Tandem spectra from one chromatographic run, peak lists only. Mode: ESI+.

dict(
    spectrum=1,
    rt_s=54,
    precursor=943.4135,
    msms={437.1934: 19, 473.1464: 53, 529.2078: 100, 883.3359: 3, 943.4155: 76}
)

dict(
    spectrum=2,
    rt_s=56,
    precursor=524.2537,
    msms={331.1308: 10, 377.0912: 4, 387.1927: 7, 395.1017: 18, 433.1559: 7, 451.1656: 100, 507.2281: 9, 524.2582: 23}
)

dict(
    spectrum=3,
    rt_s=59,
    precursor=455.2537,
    msms={59.0626: 27, 455.2548: 100}
)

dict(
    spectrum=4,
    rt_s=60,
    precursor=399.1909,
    msms={59.0622: 3, 83.0464: 3, 119.0854: 35, 120.0871: 4, 129.0671: 4, 133.0618: 3, 175.0140: 5, 175.0587: 4, 227.0447: 12, 235.1485: 7, 264.1269: 3, 265.1237: 2, 279.1331: 2, 283.1114: 4, 287.0663: 20, 338.9648: 5, 343.1322: 100, 381.3101: 7}
)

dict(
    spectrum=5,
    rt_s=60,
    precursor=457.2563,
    msms={59.0620: 12, 88.1150: 1, 119.0844: 4, 133.0998: 6, 135.0800: 3, 159.1185: 1, 161.1321: 18, 175.1075: 1, 177.1296: 1, 180.9807: 4, 198.9890: 4, 311.1131: 2, 337.2047: 2, 398.1991: 1, 423.2229: 2, 423.2424: 5, 440.2705: 12, 457.2534: 100}
)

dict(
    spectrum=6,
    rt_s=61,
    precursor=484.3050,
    msms={88.1125: 35, 89.0600: 1, 100.1111: 1, 119.0877: 1, 133.0836: 2, 177.1101: 1, 251.1311: 1, 309.1904: 1, 327.2006: 8, 397.2107: 2, 449.3607: 1, 467.3598: 8, 467.3963: 1, 482.7641: 1, 484.3009: 100}
)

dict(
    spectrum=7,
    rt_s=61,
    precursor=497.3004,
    msms={59.0646: 28, 101.1099: 84, 119.0840: 47, 184.0716: 85, 185.0759: 81, 186.0738: 73, 198.2028: 27, 263.1286: 44, 264.1290: 26, 284.1747: 33, 398.1888: 26, 398.2161: 42, 437.1869: 100, 437.2099: 27, 437.2440: 27, 438.2155: 84, 479.3242: 56, 480.3596: 32}
)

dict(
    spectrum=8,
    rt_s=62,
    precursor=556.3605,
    msms={100.1131: 7, 119.0840: 4, 161.1308: 2, 184.0732: 2, 261.1110: 6, 263.1268: 7, 283.1768: 2, 317.1813: 2, 327.1908: 3, 327.2086: 3, 371.2279: 2, 439.2624: 4, 457.2539: 7, 469.3012: 3, 497.1999: 14, 521.3900: 5, 538.3328: 2, 556.3659: 100}
)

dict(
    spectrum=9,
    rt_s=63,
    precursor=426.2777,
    msms={59.0634: 1, 88.1119: 42, 89.0623: 1, 133.0838: 2, 133.0947: 1, 159.1119: 1, 160.1283: 2, 187.1112: 1, 193.1234: 2, 283.1755: 7, 344.2122: 2, 344.2325: 2, 391.2873: 1, 409.1866: 2, 409.2108: 3, 409.3101: 24, 426.2745: 100}
)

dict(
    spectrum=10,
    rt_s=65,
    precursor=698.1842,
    msms={419.1823: 5, 420.1846: 6, 521.1404: 9, 594.1705: 17, 638.1556: 100, 638.2792: 4, 656.1646: 9, 698.1777: 60}
)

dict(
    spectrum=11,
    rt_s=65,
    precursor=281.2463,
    msms={57.0713: 6, 81.0708: 5, 95.0839: 4, 121.0285: 6, 122.0304: 4, 123.0315: 4, 135.0779: 4, 147.1193: 4, 149.0227: 55, 150.0257: 86, 151.0276: 100, 205.0813: 4, 206.0873: 7, 207.0903: 16, 245.2221: 6, 253.2491: 4, 263.2327: 9, 281.2485: 28}
)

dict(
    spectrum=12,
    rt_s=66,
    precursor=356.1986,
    msms={128.0604: 4, 129.0686: 7, 147.0816: 3, 227.0454: 45, 283.1084: 79, 321.2419: 5, 339.1724: 100, 339.2514: 2, 356.1989: 12}
)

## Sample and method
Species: Mus musculus
This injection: time: 24 weeks of age; strain: C57BL/6; material: plasma; treatment: control diet
Title: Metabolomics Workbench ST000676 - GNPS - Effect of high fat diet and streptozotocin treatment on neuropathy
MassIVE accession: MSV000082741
